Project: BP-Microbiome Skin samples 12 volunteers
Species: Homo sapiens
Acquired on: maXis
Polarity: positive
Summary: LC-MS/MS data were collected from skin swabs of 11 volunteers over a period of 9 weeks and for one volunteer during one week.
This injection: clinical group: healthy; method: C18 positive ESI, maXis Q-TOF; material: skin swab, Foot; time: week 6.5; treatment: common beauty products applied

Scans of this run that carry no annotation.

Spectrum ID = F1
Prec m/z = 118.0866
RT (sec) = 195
n	mz	RelativeIntensity
1	118.086	999
2	118.124	237
3	117.055	205
4	116.967	170
END

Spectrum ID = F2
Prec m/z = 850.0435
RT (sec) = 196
n	mz	RelativeIntensity
1	807.984	999
2	808.995	303
3	177.093	278
4	299.947	257
5	619.527	257
6	543.940	253
7	331.122	249
8	825.869	249
9	393.037	245
10	373.229	236
11	252.127	232
12	484.134	232
13	343.207	228
14	451.077	216
15	760.030	216
16	523.700	207
17	755.182	207
18	680.129	203
19	220.964	199
20	246.912	195
21	283.127	195
22	531.022	187
23	438.192	182
24	850.048	182
25	391.926	174
26	344.114	170
27	675.968	170
28	208.848	166
29	355.101	166
30	779.105	162
31	764.256	158
32	799.158	158
33	277.959	153
34	359.162	153
35	583.972	153
36	809.051	153
END

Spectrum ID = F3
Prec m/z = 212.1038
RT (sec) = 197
n	mz	RelativeIntensity
1	195.123	999
2	105.033	554
3	194.933	460
4	111.083	453
5	193.128	431
6	149.054	381
7	149.959	338
8	97.996	331
9	125.988	280
10	170.157	259
11	169.988	251
END

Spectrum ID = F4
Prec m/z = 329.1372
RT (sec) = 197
n	mz	RelativeIntensity
1	211.077	999
2	311.127	868
3	225.085	824
4	253.084	744
5	212.080	576
6	297.209	525
7	93.070	496
8	119.073	496
9	193.064	460
10	228.086	460
11	228.110	460
12	199.133	452
13	312.133	445
14	275.169	438
15	183.083	423
16	127.075	416
17	193.155	416
18	183.871	408
19	295.150	408
20	140.068	394
21	183.103	394
22	183.133	394
23	269.117	394
24	141.091	387
25	267.097	387
26	144.104	379
27	157.029	379
28	310.872	379
29	313.148	379
30	149.060	365
31	276.205	365
32	83.084	357
33	135.079	357
34	309.171	357
35	199.082	350
36	250.095	350
END

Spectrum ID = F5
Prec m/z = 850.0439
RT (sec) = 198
n	mz	RelativeIntensity
1	807.999	999
2	313.067	468
3	228.913	442
4	411.944	435
5	325.104	410
6	475.109	403
7	614.086	397
8	850.051	378
9	675.962	346
10	531.150	340
11	409.040	333
12	808.164	333
13	333.125	320
14	299.919	307
15	291.140	301
16	571.258	301
17	249.053	295
18	375.144	295
19	326.102	288
20	658.738	288
21	787.741	288
22	293.043	282
23	615.220	282
24	676.981	282
25	809.001	282
26	693.984	275
27	198.082	269
28	772.914	269
29	337.961	263
30	847.930	256
31	563.969	250
32	355.127	243
33	359.101	237
34	529.118	237
35	228.035	230
36	351.130	230
END

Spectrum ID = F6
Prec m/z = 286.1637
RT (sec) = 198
n	mz	RelativeIntensity
1	269.140	999
2	231.132	620
3	104.076	586
4	164.120	517
5	166.118	508
6	245.078	508
7	258.998	482
8	262.037	465
9	210.114	448
10	127.075	439
11	248.003	422
12	117.090	413
13	251.125	405
14	267.191	388
15	197.090	362
16	180.023	344
17	270.143	344
18	263.074	336
19	246.066	310
20	286.160	276
21	96.067	224
22	192.181	164
23	180.998	138
24	252.124	112
END

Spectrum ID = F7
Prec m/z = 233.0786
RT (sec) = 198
n	mz	RelativeIntensity
1	233.076	999
2	194.121	619
3	139.054	583
4	163.116	530
5	201.096	504
6	217.098	451
7	203.088	416
8	215.199	389
9	215.123	310
10	202.061	221
11	197.004	150
END

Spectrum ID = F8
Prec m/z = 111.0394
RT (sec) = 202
n	mz	RelativeIntensity
1	98.512	999
2	81.518	492
3	99.533	450
4	111.043	408
END

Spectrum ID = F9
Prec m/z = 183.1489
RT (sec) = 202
n	mz	RelativeIntensity
1	156.137	999
2	183.152	980
3	159.968	317
4	141.958	288
5	100.079	243
6	100.041	218
7	124.039	215
8	166.995	215
9	153.056	211
10	123.040	205
11	157.137	199
12	141.051	173
13	113.970	170
14	131.983	170
15	165.951	170
16	100.928	166
17	177.879	166
18	139.054	163
19	177.983	163
20	165.097	147
21	160.970	115
22	144.056	109
23	97.994	86
24	166.112	48
END

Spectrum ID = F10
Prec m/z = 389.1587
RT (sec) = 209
n	mz	RelativeIntensity
1	167.069	999
2	343.163	683
3	355.205	662
4	143.103	652
5	133.090	642
6	181.120	642
7	257.037	632
8	314.218	612
9	330.102	612
10	168.083	591
11	345.139	591
12	161.060	550
13	183.063	550
14	369.276	540
15	274.197	530
16	216.109	520
17	229.117	510
18	371.138	510
19	273.180	500
20	373.182	500
21	201.124	489
22	251.197	489
23	253.088	479
24	294.088	469
25	178.044	459
26	255.005	459
27	310.119	459
28	326.123	459
29	334.091	449
30	159.101	438
31	175.079	438
32	268.108	428
33	319.224	428
34	329.142	428
35	279.160	408
36	311.195	377
END

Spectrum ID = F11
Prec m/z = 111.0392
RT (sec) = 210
n	mz	RelativeIntensity
1	96.008	999
2	87.001	899
3	88.022	742
4	97.026	528
5	99.010	328
END

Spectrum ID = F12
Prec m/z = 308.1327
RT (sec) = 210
n	mz	RelativeIntensity
1	159.065	999
2	291.194	649
3	187.114	566
4	139.084	558
5	258.867	475
6	101.060	458
7	99.041	425
8	160.070	416
9	291.137	400
10	293.199	391
11	306.207	375
12	176.078	366
13	267.119	358
14	217.078	350
15	201.127	333
16	195.094	300
17	220.067	266
18	268.157	75
END

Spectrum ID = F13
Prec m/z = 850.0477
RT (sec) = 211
n	mz	RelativeIntensity
1	807.998	999
2	543.958	397
3	720.148	317
4	223.061	305
5	672.601	293
6	483.206	285
7	366.146	265
8	297.195	229
9	191.072	217
10	399.173	217
11	445.106	213
12	179.013	209
13	463.288	205
14	236.962	197
15	809.113	197
16	265.054	189
17	330.969	185
18	657.198	185
19	808.129	180
20	412.177	173
21	808.997	173
22	168.057	169
23	380.084	169
24	416.122	169
25	521.291	169
26	234.961	165
27	676.060	165
28	764.448	165
29	847.396	165
30	181.045	160
31	467.276	160
32	675.962	160
33	246.915	156
34	360.270	156
35	781.315	156
36	783.211	156
END

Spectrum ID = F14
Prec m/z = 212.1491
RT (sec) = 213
n	mz	RelativeIntensity
1	149.060	999
2	105.034	705
3	165.127	490
4	130.034	447
5	195.126	435
6	145.045	423
7	170.024	398
8	193.985	374
9	125.137	349
10	159.081	313
11	139.004	282
12	89.056	276
13	183.038	264
14	149.086	233
END

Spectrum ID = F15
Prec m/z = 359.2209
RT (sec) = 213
n	mz	RelativeIntensity
1	163.074	999
2	307.190	870
3	177.050	717
4	162.069	628
5	137.103	596
6	311.142	556
7	139.077	540
8	111.043	516
9	313.158	500
10	171.024	491
11	297.212	491
12	325.201	475
13	257.072	443
14	323.221	435
15	108.078	427
16	183.063	427
17	305.171	411
18	91.058	395
19	183.114	395
20	105.033	379
21	169.087	379
22	175.111	379
23	247.127	379
24	81.031	370
25	100.087	362
26	259.203	362
27	319.050	362
28	357.190	362
29	223.127	346
30	181.046	338
31	300.102	314
32	333.226	314
33	157.049	306
34	259.113	306
35	295.190	298
36	225.037	282
END

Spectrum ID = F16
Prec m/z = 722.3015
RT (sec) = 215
n	mz	RelativeIntensity
1	181.049	999
2	331.153	342
3	182.055	301
4	343.099	180
5	157.099	160
6	301.177	154
7	487.161	149
8	326.080	147
9	161.060	143
10	317.164	138
11	325.140	138
12	344.099	136
13	125.062	132
14	668.334	132
15	201.087	130
16	254.161	130
17	633.819	130
18	519.930	127
19	203.108	125
20	396.172	125
21	688.272	125
22	105.074	121
23	199.064	121
24	137.057	119
25	138.029	119
26	361.116	116
27	577.036	116
28	255.110	114
29	366.961	112
30	369.161	110
31	261.178	108
32	343.150	108
33	207.096	105
34	591.983	105
35	372.124	103
36	720.298	103
END

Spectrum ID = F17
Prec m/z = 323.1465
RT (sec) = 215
n	mz	RelativeIntensity
1	323.148	999
2	187.081	330
3	305.255	317
4	249.150	269
5	175.040	264
6	262.008	264
7	189.118	251
8	118.081	224
9	149.059	224
10	214.150	224
11	259.056	220
12	93.030	216
13	264.126	216
14	307.001	216
15	210.094	198
16	115.074	185
17	216.888	185
18	107.062	176
19	115.112	176
20	197.115	176
21	191.108	172
22	305.172	167
23	321.170	167
24	179.069	158
25	305.206	154
26	263.206	136
27	107.047	57
28	320.771	26
END

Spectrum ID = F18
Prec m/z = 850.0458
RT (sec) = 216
n	mz	RelativeIntensity
1	807.992	999
2	635.131	409
3	664.250	404
4	479.321	383
5	386.084	372
6	122.103	335
7	355.108	319
8	748.113	313
9	759.953	308
10	523.276	292
11	227.930	276
12	394.200	276
13	451.956	276
14	237.945	271
15	761.159	266
16	502.082	260
17	639.171	260
18	136.079	255
19	453.273	255
20	574.198	255
21	590.340	250
22	346.992	244
23	481.233	244
24	491.215	244
25	521.314	244
26	264.087	239
27	465.212	239
28	715.303	239
29	790.913	239
30	809.006	239
31	286.074	234
32	297.933	234
33	521.282	234
34	629.213	234
35	138.057	229
36	418.083	229
END

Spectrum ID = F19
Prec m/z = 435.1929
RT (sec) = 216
n	mz	RelativeIntensity
1	435.193	999
2	417.183	232
3	418.190	224
4	157.062	221
5	121.041	216
6	410.654	208
7	187.098	205
8	401.154	192
9	107.052	184
10	133.074	184
11	337.172	170
12	201.118	165
13	331.194	159
14	95.047	143
15	210.137	143
16	245.144	143
17	368.108	143
18	433.229	140
19	355.078	135
20	195.094	130
21	335.124	130
22	99.047	127
23	122.972	122
24	253.183	122
25	111.058	119
26	222.118	119
27	249.141	116
28	294.337	116
29	383.156	116
30	191.107	113
31	350.903	111
32	327.208	105
33	211.092	103
34	390.149	100
35	391.187	100
36	195.055	97
END

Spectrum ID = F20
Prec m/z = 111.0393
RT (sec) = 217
n	mz	RelativeIntensity
1	88.025	999
2	87.003	868
3	99.014	736
4	92.986	697
END

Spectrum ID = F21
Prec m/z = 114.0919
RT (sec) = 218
n	mz	RelativeIntensity
1	114.091	999
2	92.854	220
END

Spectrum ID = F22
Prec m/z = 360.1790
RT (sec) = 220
n	mz	RelativeIntensity
1	163.077	999
2	164.082	445
3	143.105	438
4	193.155	424
5	121.103	417
6	270.084	417
7	149.098	383
8	297.205	356
9	316.884	342
10	295.057	335
11	157.086	329
12	227.129	315
13	126.097	301
14	220.090	301
15	299.031	294
16	306.200	294
17	340.182	294
18	325.208	267
19	289.183	260
20	325.158	260
21	261.017	253
22	167.069	240
23	157.106	233
24	163.161	110
25	337.168	96
26	115.070	75
END

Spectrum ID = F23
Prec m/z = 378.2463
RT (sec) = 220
n	mz	RelativeIntensity
1	163.113	999
2	205.019	954
3	363.166	954
4	223.061	910
5	356.206	865
6	165.094	805
7	188.010	790
8	337.095	775
9	378.242	775
10	173.126	716
11	151.107	701
12	311.191	701
13	179.114	686
14	161.133	671
15	174.074	671
16	281.850	656
17	151.036	641
18	155.947	626
19	313.134	626
20	150.066	611
21	275.129	611
22	361.191	596
23	107.967	537
24	168.091	537
25	202.109	522
26	321.138	522
27	140.068	432
28	279.087	417
29	307.196	417
30	329.120	388
31	376.288	373
32	308.186	328
33	304.356	89
END

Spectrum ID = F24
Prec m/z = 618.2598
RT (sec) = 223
n	mz	RelativeIntensity
1	618.259	999
2	485.959	345
3	185.031	325
4	243.112	320
5	516.158	305
6	485.201	295
7	107.045	280
8	119.044	280
9	465.113	280
10	203.122	270
11	567.387	265
12	415.214	260
13	458.764	255
14	419.218	250
15	581.260	250
16	265.144	240
17	190.128	235
18	315.086	235
19	227.127	230
20	344.139	230
21	346.178	230
22	416.138	225
23	475.134	225
24	460.904	215
25	275.080	210
26	417.258	210
27	615.234	210
28	615.328	210
29	311.946	205
30	349.965	205
31	573.046	205
32	575.299	205
33	251.049	200
34	299.155	190
35	297.075	185
36	383.230	180
END

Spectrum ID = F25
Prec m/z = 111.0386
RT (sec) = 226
n	mz	RelativeIntensity
1	88.021	999
2	97.014	661
3	96.012	614
4	100.012	614
5	97.030	582
6	87.004	511
7	99.009	480
8	79.018	448
9	107.996	401
END

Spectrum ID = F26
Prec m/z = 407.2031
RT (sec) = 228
n	mz	RelativeIntensity
1	407.200	999
2	293.176	466
3	95.085	460
4	227.128	433
5	205.013	413
6	294.136	393
7	333.216	386
8	123.047	373
9	241.083	373
10	346.674	373
11	352.155	373
12	184.105	346
13	373.187	346
14	203.085	340
15	265.138	333
16	325.208	333
17	149.028	326
18	175.067	326
19	251.134	320
20	115.074	306
21	357.284	306
22	391.217	293
23	348.223	280
24	229.117	266
25	298.156	260
26	149.088	253
27	177.056	246
28	304.127	233
29	405.193	226
30	108.080	220
31	264.171	220
32	321.997	213
33	232.949	206
34	358.977	200
35	140.068	193
36	168.109	180
END

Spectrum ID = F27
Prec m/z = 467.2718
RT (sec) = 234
n	mz	RelativeIntensity
1	171.099	999
2	431.223	806
3	465.250	589
4	95.085	488
5	259.119	488
6	335.171	488
7	413.228	480
8	289.048	472
9	291.123	465
10	197.073	449
11	285.167	449
12	465.298	426
13	240.987	418
14	265.138	418
15	397.471	418
16	245.134	410
17	337.237	410
18	407.204	410
19	203.094	403
20	429.216	403
21	263.151	395
22	126.102	387
23	244.748	372
24	264.892	372
25	267.126	372
26	125.095	356
27	454.122	356
28	371.150	349
29	397.198	349
30	419.234	341
31	161.098	333
32	224.087	333
33	398.078	333
34	429.270	325
35	281.213	318
36	373.229	310
END

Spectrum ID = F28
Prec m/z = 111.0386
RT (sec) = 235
n	mz	RelativeIntensity
1	99.015	999
2	82.021	602
3	87.005	492
4	100.011	257
END

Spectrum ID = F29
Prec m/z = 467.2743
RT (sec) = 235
n	mz	RelativeIntensity
1	467.278	999
2	139.049	372
3	287.178	266
4	211.101	248
5	422.227	237
6	101.096	219
7	423.286	215
8	359.942	211
9	371.127	208
10	292.131	197
11	431.220	197
12	416.240	193
13	440.041	193
14	465.104	193
15	398.066	186
16	167.069	182
17	185.134	182
18	211.133	179
19	429.216	179
20	217.131	175
21	421.847	175
22	210.071	171
23	419.979	171
24	183.103	168
25	430.222	164
26	123.082	157
27	161.101	157
28	228.137	150
29	381.174	150
30	349.203	146
31	407.244	142
32	413.227	142
33	443.007	142
34	449.331	142
35	337.102	139
36	321.159	135
END

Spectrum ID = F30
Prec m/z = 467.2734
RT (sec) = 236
n	mz	RelativeIntensity
1	467.271	999
2	139.051	197
3	465.249	137
4	154.093	124
5	409.216	114
6	140.047	107
7	131.050	104
8	166.094	104
9	431.280	100
10	449.191	100
11	173.120	97
12	185.080	95
13	227.135	95
14	121.059	92
15	263.132	92
16	119.081	87
17	123.080	87
18	244.093	87
19	366.264	87
20	422.284	87
21	445.118	84
22	259.151	80
23	384.157	80
24	125.117	79
25	223.073	79
26	449.255	79
27	465.130	79
28	393.092	75
29	173.050	74
30	427.254	74
31	358.077	72
32	184.070	70
33	327.093	70
34	261.162	67
35	351.178	67
36	170.071	65
END

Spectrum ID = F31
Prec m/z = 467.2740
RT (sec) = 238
n	mz	RelativeIntensity
1	467.276	999
2	139.050	670
3	465.261	311
4	431.234	300
5	432.253	282
6	383.125	241
7	167.069	238
8	297.223	230
9	274.131	227
10	317.175	220
11	121.040	216
12	375.225	212
13	231.195	209
14	245.109	209
15	101.060	205
16	123.038	201
17	135.099	201
18	229.976	198
19	365.154	198
20	435.240	198
21	189.115	194
22	212.134	194
23	213.003	194
24	167.139	190
25	213.113	190
26	171.094	183
27	367.204	179
28	407.204	179
29	243.053	172
30	448.143	172
31	124.119	168
32	140.075	168
33	219.098	168
34	307.078	168
35	165.130	165
36	291.164	165
END

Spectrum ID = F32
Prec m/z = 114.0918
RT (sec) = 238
n	mz	RelativeIntensity
1	114.094	999
2	113.061	386
END

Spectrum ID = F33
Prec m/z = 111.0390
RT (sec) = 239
n	mz	RelativeIntensity
1	87.006	999
2	88.028	909
3	97.028	819
4	99.014	589
END

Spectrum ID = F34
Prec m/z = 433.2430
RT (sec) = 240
n	mz	RelativeIntensity
1	205.899	999
2	399.213	986
3	175.109	878
4	215.149	864
5	354.195	823
6	201.121	810
7	371.192	810
8	245.138	783
9	280.147	769
10	380.371	769
11	304.119	756
12	414.242	742
13	285.167	729
14	416.264	729
15	431.238	729
16	123.042	715
17	233.088	702
18	280.184	689
19	192.107	675
20	398.312	662
21	189.110	635
22	251.139	635
23	214.089	621
24	204.146	608
25	315.033	608
26	326.216	608
27	333.096	581
28	213.162	567
29	338.111	567
30	220.020	553
31	257.152	553
32	212.066	540
33	227.127	540
34	415.182	540
35	185.137	513
36	240.103	513
END

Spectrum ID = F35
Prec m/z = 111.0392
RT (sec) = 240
n	mz	RelativeIntensity
1	87.002	999
2	111.040	669
3	99.016	519
4	79.018	503
5	109.035	448
6	97.028	433
7	83.049	425
8	93.043	370
9	98.909	268
END

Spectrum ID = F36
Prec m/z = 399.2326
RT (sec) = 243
n	mz	RelativeIntensity
1	399.234	999
2	217.151	475
3	397.249	409
4	251.159	403
5	329.149	391
6	227.138	373
7	327.003	367
8	285.040	361
9	139.075	331
10	349.206	319
11	125.059	313
12	161.136	313
13	363.181	307
14	127.035	301
15	383.199	301
16	99.043	289
17	183.098	289
18	239.118	289
19	241.166	283
20	260.154	283
21	125.115	277
22	258.135	271
23	343.126	271
24	394.982	253
25	311.188	247
26	365.232	241
27	382.250	229
28	358.732	187
29	379.209	187
30	339.354	180
31	348.189	180
32	175.069	175
33	129.932	162
34	362.129	162
35	231.132	156
36	124.045	144
END

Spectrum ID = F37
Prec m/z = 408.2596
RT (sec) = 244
n	mz	RelativeIntensity
1	373.221	999
2	357.201	588
3	158.130	524
4	109.106	500
5	245.141	500
6	391.179	491
7	203.077	475
8	393.186	459
9	129.098	451
10	249.144	451
11	139.077	427
12	195.125	419
13	278.118	411
14	365.146	411
15	353.080	379
16	141.089	370
17	189.118	370
18	246.140	370
19	279.156	362
20	301.101	362
21	203.126	354
22	217.145	354
23	219.095	338
24	209.130	322
25	217.104	306
26	323.222	306
27	154.093	298
28	165.089	298
29	125.035	290
30	225.040	290
31	233.158	282
32	227.141	274
33	363.208	274
34	208.093	266
35	355.216	266
36	175.077	258
END

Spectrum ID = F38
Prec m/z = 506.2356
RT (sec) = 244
n	mz	RelativeIntensity
1	309.154	999
2	133.069	629
3	331.150	601
4	163.072	564
5	445.286	564
6	97.026	546
7	275.116	546
8	359.158	546
9	278.217	527
10	262.155	518
11	303.150	518
12	217.116	509
13	255.105	500
14	171.086	490
15	339.127	490
16	136.079	481
17	227.131	481
18	251.014	481
19	255.138	481
20	471.267	472
21	473.230	472
22	196.131	462
23	195.044	453
24	490.175	453
25	235.071	435
26	253.097	426
27	268.111	426
28	469.294	426
29	493.804	426
30	504.226	426
31	489.291	416
32	331.024	407
33	453.254	407
34	107.049	398
35	449.170	398
36	458.168	398
END

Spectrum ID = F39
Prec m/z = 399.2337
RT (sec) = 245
n	mz	RelativeIntensity
1	399.237	999
2	128.119	370
3	110.075	350
4	202.041	340
5	383.209	309
6	245.075	294
7	235.169	284
8	323.122	269
9	222.068	264
10	288.149	264
11	192.132	254
12	397.225	249
13	109.064	243
14	207.088	243
15	366.192	243
16	311.198	238
17	329.203	208
18	372.250	193
19	240.913	183
20	252.939	183
21	264.743	162
22	306.096	157
23	235.993	137
24	280.896	91
END

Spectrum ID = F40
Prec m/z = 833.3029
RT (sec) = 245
n	mz	RelativeIntensity
1	833.291	999
2	418.148	559
3	215.146	500
4	219.142	485
5	455.245	410
6	387.077	380
7	310.186	373
8	358.146	373
9	398.117	373
10	255.030	365
11	507.262	365
12	633.694	365
13	830.371	365
14	243.940	358
15	342.916	358
16	363.128	358
17	831.649	358
18	417.154	350
19	566.209	350
20	245.932	343
21	540.916	343
22	175.038	336
23	191.072	336
24	349.203	336
25	467.281	336
26	419.208	328
27	607.243	328
28	707.249	328
29	829.192	328
30	348.071	320
31	611.301	320
32	440.008	313
33	641.213	313
34	659.131	313
35	261.181	306
36	427.225	306
END
